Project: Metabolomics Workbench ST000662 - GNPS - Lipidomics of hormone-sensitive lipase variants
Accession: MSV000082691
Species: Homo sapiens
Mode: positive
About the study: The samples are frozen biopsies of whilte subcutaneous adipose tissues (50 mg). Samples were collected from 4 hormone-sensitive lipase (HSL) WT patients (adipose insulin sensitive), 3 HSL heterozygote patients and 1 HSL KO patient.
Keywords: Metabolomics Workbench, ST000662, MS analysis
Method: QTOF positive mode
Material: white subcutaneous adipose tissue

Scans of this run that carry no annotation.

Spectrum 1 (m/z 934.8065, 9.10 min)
strong (>30%): 934.8018 899.7698
medium (5-30%): 605.5510 615.4988 617.5143 775.6456 881.7583 643.5286 577.5193
weak (<5%): 635.5215

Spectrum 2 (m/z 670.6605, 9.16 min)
strong (>30%): 635.5976
medium (5-30%): 397.3690 313.2748 369.3379 341.3067
weak (<5%): 653.6082

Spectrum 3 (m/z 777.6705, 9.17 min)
strong (>30%): 777.6714
medium (5-30%): 59.0649 717.5699
weak (<5%): 321.2141 405.3036 578.5215 494.4939 551.5064 377.2710 495.3997

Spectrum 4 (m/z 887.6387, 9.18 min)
strong (>30%): 870.7271 614.4872
medium (5-30%): 590.4869 576.5076 613.4828 588.4709 589.4823 575.5031 577.5198 587.4688

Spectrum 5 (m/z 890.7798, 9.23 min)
strong (>30%): 855.7412 890.7722 577.5135 591.4949 573.4875 617.5067 575.5018 603.5319 601.5179 599.5029

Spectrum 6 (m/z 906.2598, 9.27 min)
strong (>30%): 906.2598
medium (5-30%): 429.0901 355.0710 871.7382 633.5046 577.5194 579.5291 341.0185 578.5229 575.5023

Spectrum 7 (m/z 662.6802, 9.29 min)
strong (>30%): 662.6764 644.6695
medium (5-30%): 266.2849 294.3161 396.4212 368.3901
weak (<5%): 284.2951 312.3265 660.5443 296.3306

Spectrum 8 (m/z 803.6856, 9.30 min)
strong (>30%): 803.6814
medium (5-30%): 785.7448 743.6044 59.0647 785.6642
weak (<5%): 319.1945 743.5729 473.3337 547.4570 221.0495

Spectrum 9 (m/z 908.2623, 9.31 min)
strong (>30%): 908.2565
medium (5-30%): 615.4966 589.4819 591.4979 601.5181 577.5184 575.5027 626.5199 603.5341 617.5108

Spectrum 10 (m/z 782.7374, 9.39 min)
strong (>30%): 782.7368
medium (5-30%): 264.2689 523.4715 495.4416 551.5024 502.4982 439.3780 467.4088 262.2536 500.4817

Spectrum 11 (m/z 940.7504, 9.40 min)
strong (>30%): 923.7673 641.5128 619.5287 625.5179 617.5132 627.5339 643.5287 667.5283 601.5181
medium (5-30%): 905.7571

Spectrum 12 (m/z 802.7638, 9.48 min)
strong (>30%): 802.7574 522.5247 784.7545 520.5093
medium (5-30%): 540.5353 505.4252 538.5197 546.5251 507.4406 785.6652

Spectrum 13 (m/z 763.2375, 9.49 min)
strong (>30%): 184.0738 467.4070 547.4763 519.4440 491.4113 465.3957 524.4885 535.5196 575.4954 490.3987

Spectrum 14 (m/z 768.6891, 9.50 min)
strong (>30%): 768.6891
medium (5-30%): 470.4210 469.4146 551.4865 494.4203 495.4239 550.4813 522.4494 468.4106 523.4543

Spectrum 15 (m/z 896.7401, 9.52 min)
strong (>30%): 896.7397
medium (5-30%): 579.5253 578.5220 605.5410 604.5378 861.7821 577.5174 879.7916
weak (<5%): 603.5342 640.4997

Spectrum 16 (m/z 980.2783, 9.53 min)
strong (>30%): 980.2780
medium (5-30%): 429.0892 503.1082 355.0706 281.0519 341.0191 221.0842
weak (<5%): 415.0367 963.2502 295.1036

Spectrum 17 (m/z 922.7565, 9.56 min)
strong (>30%): 922.7562 605.5414
medium (5-30%): 604.5385 887.7979 603.5330 905.8073
weak (<5%): 602.5220 607.5566 606.5527 617.5110

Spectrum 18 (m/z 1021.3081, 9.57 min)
strong (>30%): 1021.3086
medium (5-30%): 983.7372 59.0659
weak (<5%): 925.7888 1003.9366 961.8369 948.7919 604.5275 936.7735 898.7366

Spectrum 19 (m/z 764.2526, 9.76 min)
strong (>30%): 467.4107 547.4677 491.4132 579.5367 519.4374 575.5027
medium (5-30%): 465.3946 493.4189 747.6532 521.4604

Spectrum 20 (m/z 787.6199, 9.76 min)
strong (>30%): 787.6138
medium (5-30%): 264.2692 503.5026 265.2714 502.4951 184.0742 771.6438
weak (<5%): 531.5352 517.5157 509.4624

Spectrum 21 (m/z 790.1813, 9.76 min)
strong (>30%): 493.4217 517.4244 573.4838 495.4421 575.5018 545.4522 534.5205 519.4376 601.5147 773.6568

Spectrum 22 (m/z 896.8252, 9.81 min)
strong (>30%): 599.4977 879.7357 598.4915 601.5105 600.5066 597.4850
medium (5-30%): 575.4952 574.4915 577.5185 579.5338

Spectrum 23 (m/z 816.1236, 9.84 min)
strong (>30%): 519.4399 495.4409 799.6725 599.5036 534.5267 573.4922 543.4435 521.4584 601.5241 577.5159

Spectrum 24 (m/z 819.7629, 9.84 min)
strong (>30%): 602.5210 522.4582 574.4896 546.4589 520.4432 521.4548 548.4738 519.4399 545.4556 524.4750

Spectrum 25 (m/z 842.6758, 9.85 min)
strong (>30%): 523.4717 521.4562 495.4409 825.6954 569.4558 597.4879 575.5033
medium (5-30%): 625.5181 545.4564 543.4397

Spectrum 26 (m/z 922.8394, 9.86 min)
strong (>30%): 905.7504 605.5495 625.5103 624.5065 601.5096 600.5062 621.5377 623.5494 603.5332 607.5594

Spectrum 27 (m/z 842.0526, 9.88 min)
strong (>30%): 521.4562 523.4739 825.6943 569.4562 495.4376 597.4858 545.4546 575.5027 547.4662 625.5238

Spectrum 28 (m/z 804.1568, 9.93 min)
strong (>30%): 495.4376 523.4696 551.5010
medium (5-30%): 520.5115 211.2057 239.2355 467.4048 548.5381 566.5497 521.8285

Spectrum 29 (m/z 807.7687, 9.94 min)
strong (>30%): 510.4589 548.4744 562.4902 509.4556 547.4708 561.4857 534.4589 508.4434
medium (5-30%): 590.5209 576.5050

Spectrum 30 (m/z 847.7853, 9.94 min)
strong (>30%): 830.7230 550.4852 549.4805 548.4722 602.5144 574.4865 601.5092 547.4652 573.4797 551.4947

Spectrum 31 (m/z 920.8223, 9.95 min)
strong (>30%): 599.5013 623.5018 601.5164 903.7434 619.5281 621.5288 605.5488
medium (5-30%): 575.5019 625.5172 573.4868

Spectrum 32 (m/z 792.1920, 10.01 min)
strong (>30%): 519.4384 575.5031 495.4409 547.4718 493.4248 521.4546
medium (5-30%): 603.5346 549.4819 577.5309 775.6697

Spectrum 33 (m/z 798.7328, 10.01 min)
strong (>30%): 798.7366
medium (5-30%): 524.4667 525.4722 523.4626 552.4968 498.4520 497.4467 580.5274 553.4995 551.4927

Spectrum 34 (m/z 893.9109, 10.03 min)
strong (>30%): 879.7413 876.7651 578.5220 620.5252 597.4875
medium (5-30%): 606.5449 599.5025 577.5225 549.4893 604.5345

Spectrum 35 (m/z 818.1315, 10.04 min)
strong (>30%): 521.4588 545.4590 547.4698 519.4407 573.4884 601.5191 523.4716
medium (5-30%): 575.5063 549.4843 801.7024

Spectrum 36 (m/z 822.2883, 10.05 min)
strong (>30%): 548.4750 549.4780 524.4745 576.5061 577.5090 523.4667 525.4776 522.4593 547.4711
medium (5-30%): 575.5023

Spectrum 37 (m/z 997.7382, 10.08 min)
strong (>30%): 195.0354 997.7299
medium (5-30%): 651.5292 652.5343 650.5243
weak (<5%): 116.9683 649.5138

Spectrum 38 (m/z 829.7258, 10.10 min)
strong (>30%): 829.7243
medium (5-30%): 573.4874 601.5191 811.7173 551.5034
weak (<5%): 549.4877 261.2226 547.4711 523.4706 575.5024

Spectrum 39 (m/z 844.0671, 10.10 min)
strong (>30%): 829.7177 547.4785 599.5050 549.4901 573.4865 523.4708 601.5137 571.4679
medium (5-30%): 827.7222 826.7017

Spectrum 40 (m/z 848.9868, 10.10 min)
strong (>30%): 575.4951 551.4941 550.4908 549.4813 574.4908 603.5259 548.4756 577.5097 576.5064 602.5225

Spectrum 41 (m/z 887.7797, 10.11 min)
strong (>30%): 887.7756
medium (5-30%): 599.4984 575.4989 601.5134 573.4832 59.0647 577.5125
weak (<5%): 855.7394 263.2364 549.4849

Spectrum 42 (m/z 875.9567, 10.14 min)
strong (>30%): 577.5097 578.5132 576.5034 601.5098 602.5141 858.7531 575.4966 600.5056
medium (5-30%): 574.4903 579.5248

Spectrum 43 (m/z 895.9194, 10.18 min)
strong (>30%): 892.7421 551.4989 623.4979 579.5172 577.5179 878.7875 575.4972
medium (5-30%): 599.5059 594.5135 597.4852

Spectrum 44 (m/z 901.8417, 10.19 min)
strong (>30%): 602.5167 603.5247 884.7682 601.5106 604.5287 600.5058
medium (5-30%): 605.5407 628.5307 627.5250 606.5432

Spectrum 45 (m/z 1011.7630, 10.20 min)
strong (>30%): 195.0356 929.7559
medium (5-30%): 953.7505 130.1581 853.7111
weak (<5%): 603.5533 979.8361 993.7413 116.9689 953.7978

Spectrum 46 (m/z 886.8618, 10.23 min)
strong (>30%): 589.5176 587.5027 601.5182 599.5032 869.7581
medium (5-30%): 591.5331 563.5033 627.5341 613.5188 603.5337

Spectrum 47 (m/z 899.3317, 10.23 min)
strong (>30%): 578.5220 600.5063 602.5217 882.7618 577.5189 601.5181 599.5028 626.5217 625.5182
medium (5-30%): 604.5373

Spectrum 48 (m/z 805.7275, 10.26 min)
strong (>30%): 805.7264 549.4865 523.4709 577.5194
medium (5-30%): 551.5035
weak (<5%): 521.4561 265.2540 605.5472 211.2053 548.4666

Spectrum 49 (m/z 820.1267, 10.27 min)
strong (>30%): 547.4691 523.4695 575.5035 521.4570 549.4858
medium (5-30%): 603.5434 577.5146 537.4992 603.5267 538.4892

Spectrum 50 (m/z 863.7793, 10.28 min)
strong (>30%): 863.7739
medium (5-30%): 575.4993 564.5065 549.4836 551.4992 603.5306 577.5136 563.5026 604.5369
weak (<5%): 547.4699

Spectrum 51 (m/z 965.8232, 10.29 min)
strong (>30%): 965.8250
medium (5-30%): 929.7540 59.0650 880.7395
weak (<5%): 905.7518 673.5033 907.7461 647.4951 603.5451 883.7285

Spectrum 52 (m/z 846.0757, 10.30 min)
strong (>30%): 549.4869 601.5178 573.4850 575.4986 547.4720 563.5064
medium (5-30%): 603.5311 313.2757 577.5132 828.6870

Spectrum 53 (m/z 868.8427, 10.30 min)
strong (>30%): 868.8457
medium (5-30%): 262.2545 612.6073 853.7231 586.5894
weak (<5%): 264.2699 584.5742 236.2378 614.6331 575.4963

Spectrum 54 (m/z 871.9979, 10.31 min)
strong (>30%): 575.5010 599.5020 551.5087 855.7443 601.5097 573.4825 576.5034 600.5115 264.2622
medium (5-30%): 854.7330

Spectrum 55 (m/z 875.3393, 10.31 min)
strong (>30%): 601.5181 575.5026 577.5172 602.5219 576.5063 578.5213
medium (5-30%): 858.7624 603.5344 604.5367 857.7587

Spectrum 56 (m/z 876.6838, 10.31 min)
strong (>30%): 577.5096 576.5055 602.5211 603.5239 578.5203 579.5236 575.5021 859.7646 601.5182
medium (5-30%): 605.5396

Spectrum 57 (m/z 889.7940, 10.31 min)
strong (>30%): 889.7911
medium (5-30%): 603.5244 577.5109 579.5233 578.5198 602.5222 59.0649 601.5184 576.5060 575.5034

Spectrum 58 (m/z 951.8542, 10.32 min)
strong (>30%): 934.7949 652.5388 604.5389 651.5348 654.5539 602.5234 603.5349 630.5540
medium (5-30%): 601.5209 653.5517

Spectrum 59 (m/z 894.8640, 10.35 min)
strong (>30%): 894.8606
medium (5-30%): 612.6072 262.2535
weak (<5%): 614.6217 264.2687 601.5173 392.3894

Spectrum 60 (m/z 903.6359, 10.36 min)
strong (>30%): 603.5247 604.5295 602.5205 605.5397 606.5431 886.7833
medium (5-30%): 601.5146 630.5452 629.5414 578.5197

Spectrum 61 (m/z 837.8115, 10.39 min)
strong (>30%): 564.5071 538.4911 578.5223 563.5029 537.4875 577.5183
medium (5-30%): 550.4910 592.5372 552.5067 549.4883

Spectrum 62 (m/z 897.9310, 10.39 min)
strong (>30%): 563.5016 589.5201 603.5336 577.5181 575.5024 565.5175
medium (5-30%): 561.4868 591.5358 600.5059 265.2539

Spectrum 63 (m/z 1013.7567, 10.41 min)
strong (>30%): 1013.7605 195.0371 931.7746
medium (5-30%): 855.7469 955.7747
weak (<5%): 855.7291 130.1597 116.9702 953.7461 995.9138

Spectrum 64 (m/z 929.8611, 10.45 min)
strong (>30%): 912.7987 629.5416 630.5464 628.5355 579.5255
medium (5-30%): 655.5547 656.5598 605.5422 580.5292 606.5450

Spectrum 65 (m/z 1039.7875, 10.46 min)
strong (>30%): 881.7535 195.0391 981.7807
medium (5-30%): 881.8043 981.8470 116.9693 981.7330
weak (<5%): 180.9935

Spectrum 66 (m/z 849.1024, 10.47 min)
strong (>30%): 575.5027 549.4881 551.5026
medium (5-30%): 577.5175 603.5333 576.5046
weak (<5%): 550.4858 547.4728 552.5029 604.5421

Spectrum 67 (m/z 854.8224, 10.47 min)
strong (>30%): 580.5272 581.5303 579.5247 554.5121 553.5076
medium (5-30%): 578.5211 555.5162 552.5042 551.4957 608.5607

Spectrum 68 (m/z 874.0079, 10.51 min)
strong (>30%): 575.5020 576.5059 577.5195 600.5060 601.5179 603.5374 856.7474 599.4985
medium (5-30%): 574.4902 573.4835

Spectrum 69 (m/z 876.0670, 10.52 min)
strong (>30%): 577.5195 603.5354
medium (5-30%): 575.5043 579.5346 576.5073 602.5233 578.5234
weak (<5%): 859.7750 605.5505 265.2530

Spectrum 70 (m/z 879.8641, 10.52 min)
strong (>30%): 579.5255 580.5287 605.5417 578.5211 606.5446 604.5379 577.5147
medium (5-30%): 581.5406 582.5444 576.5061

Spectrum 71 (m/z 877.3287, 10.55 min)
strong (>30%): 577.5177 578.5208 604.5378 603.5339
medium (5-30%): 576.5068 575.5034 580.5374 579.5334 860.7779
weak (<5%): 606.5526

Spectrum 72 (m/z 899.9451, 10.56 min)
strong (>30%): 602.5222 601.5175 600.5065 882.7593 599.5038
medium (5-30%): 578.5219 604.5394 626.5201 603.5366 896.7718

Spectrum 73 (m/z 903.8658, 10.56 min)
strong (>30%): 604.5346 603.5308 606.5489 602.5197 605.5476 601.5156 886.7902 630.5516
medium (5-30%): 576.5056 629.5484

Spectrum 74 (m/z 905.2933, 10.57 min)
strong (>30%): 605.5415 604.5363 606.5474 603.5290
medium (5-30%): 607.5563 602.5214 608.5591 601.5167 887.7947 630.5524

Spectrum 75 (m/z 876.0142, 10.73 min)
strong (>30%): 602.5200 576.5057 578.5208 577.5175 575.5018 601.5147
medium (5-30%): 603.5341 858.7651 604.5386
weak (<5%): 857.7285

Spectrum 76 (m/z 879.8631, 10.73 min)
strong (>30%): 606.5518 578.5201 580.5351 577.5168 605.5480 579.5315
medium (5-30%): 552.5062 862.7925 550.4907 634.5837

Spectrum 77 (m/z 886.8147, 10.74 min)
strong (>30%): 589.5535 587.5385 883.7695 869.7922
medium (5-30%): 601.5165 537.5251 599.5031 563.5375 613.5576 627.5333

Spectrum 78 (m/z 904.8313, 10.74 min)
strong (>30%): 603.5306 605.5450 631.5611 577.5151 904.8267 887.8022
medium (5-30%): 575.5009 604.5723 265.2516 633.5803

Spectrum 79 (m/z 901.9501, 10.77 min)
strong (>30%): 602.5213 604.5364 601.5180 603.5338
medium (5-30%): 884.7783 628.5369 600.5059
weak (<5%): 578.5212 605.5495 599.5026

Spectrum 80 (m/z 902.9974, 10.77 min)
strong (>30%): 603.5334
medium (5-30%): 605.5482 601.5186 885.7875 629.5488
weak (<5%): 575.5023 602.5220 577.5181 604.5388 265.2534

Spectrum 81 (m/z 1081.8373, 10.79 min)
strong (>30%): 195.0367 1081.8314
medium (5-30%): 657.5776 659.5943 629.5469 601.5166 631.5635 603.5331 655.5640 116.9693

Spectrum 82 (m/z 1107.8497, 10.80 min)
strong (>30%): 195.0366 1107.8491
medium (5-30%): 116.9691

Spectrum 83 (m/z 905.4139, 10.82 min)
strong (>30%): 606.5510 605.5477 604.5367 603.5328
medium (5-30%): 632.5683 608.5671 578.5212 631.5648 607.5658 577.5181

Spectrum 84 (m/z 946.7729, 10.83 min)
strong (>30%): 647.5878 646.5846 619.5569 618.5532 633.5724 632.5684 605.5411
medium (5-30%): 604.5377 645.5792 929.8440

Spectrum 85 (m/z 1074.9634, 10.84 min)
strong (>30%): 1074.9611
medium (5-30%): 801.6931 521.4550 523.4709 547.4701 549.4868 575.5013 775.6778 829.7262 601.5172

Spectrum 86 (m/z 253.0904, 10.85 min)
strong (>30%): 195.0370 116.9690 59.0649
medium (5-30%): 253.0903 134.9796
weak (<5%): 152.9901 114.9540 88.9386

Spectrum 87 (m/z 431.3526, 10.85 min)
strong (>30%): 237.0833 195.0361 165.0911 166.0945
medium (5-30%): 116.9689 167.0968 167.0715 164.1148 403.3476 163.1117

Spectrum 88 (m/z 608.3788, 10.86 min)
strong (>30%): 608.3757 522.2671
medium (5-30%): 431.3508 565.3243
weak (<5%): 255.9705 547.3106 256.9790 606.6318 283.0315 267.2667

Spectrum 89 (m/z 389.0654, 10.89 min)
strong (>30%): 195.0364 116.9690
medium (5-30%): 371.0546 389.0649 134.9787
weak (<5%): 152.9892 329.0076

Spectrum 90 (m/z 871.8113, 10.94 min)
strong (>30%): 871.8065 615.4983
medium (5-30%): 577.5168 589.4830 589.5524 854.7319 591.5683 574.4901 277.2172 601.5176

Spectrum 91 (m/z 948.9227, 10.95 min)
strong (>30%): 773.6261 615.4965 59.0647 603.5318 897.7496 491.3735
medium (5-30%): 631.4902 531.4048 648.5985 649.5988

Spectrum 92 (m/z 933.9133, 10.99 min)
strong (>30%): 634.5824 633.5791 604.5367 632.5677 603.5328 606.5510 636.5991 660.5989 631.5646 605.5491

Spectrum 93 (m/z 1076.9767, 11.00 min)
strong (>30%): 1076.9786
medium (5-30%): 523.4728 575.5021 937.8159 547.4706 549.4875 803.7120 551.5029 577.5192 521.4563

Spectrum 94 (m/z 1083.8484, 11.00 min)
strong (>30%): 1083.8497 195.0365
weak (<5%): 1023.8441 925.8085 116.9681 827.7076 817.6210 801.7357 601.5166 549.4861

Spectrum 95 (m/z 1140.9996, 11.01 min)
strong (>30%): 1141.0077
medium (5-30%): 841.7266 867.7397 881.7579 601.5199 843.7414 599.5028 869.7549
weak (<5%): 587.5024 575.5038

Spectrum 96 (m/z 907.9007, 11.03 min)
strong (>30%): 606.5533 608.5679 605.5497 634.5853 607.5648 578.5224
medium (5-30%): 633.5812 577.5193 580.5377 662.6161

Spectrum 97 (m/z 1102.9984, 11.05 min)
strong (>30%): 1102.9901
medium (5-30%): 829.7239 575.5007 577.5167 549.4847 573.4857 547.4703 601.5163 551.5018 857.7549

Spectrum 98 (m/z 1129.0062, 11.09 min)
strong (>30%): 1129.0095 855.7429
medium (5-30%): 575.5032 573.4868 577.5190 829.7277 599.5021 601.5175 603.5340
weak (<5%): 551.5021

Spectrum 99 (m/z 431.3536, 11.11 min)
strong (>30%): 237.0830 195.0364 166.0946 165.0909
medium (5-30%): 116.9688 167.0967 167.0708 164.1148 163.1109 206.1255

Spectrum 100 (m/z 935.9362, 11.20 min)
strong (>30%): 636.5985 662.6149 578.5214 634.5842 635.5958 606.5530 577.5184 661.6116 633.5807 605.5497
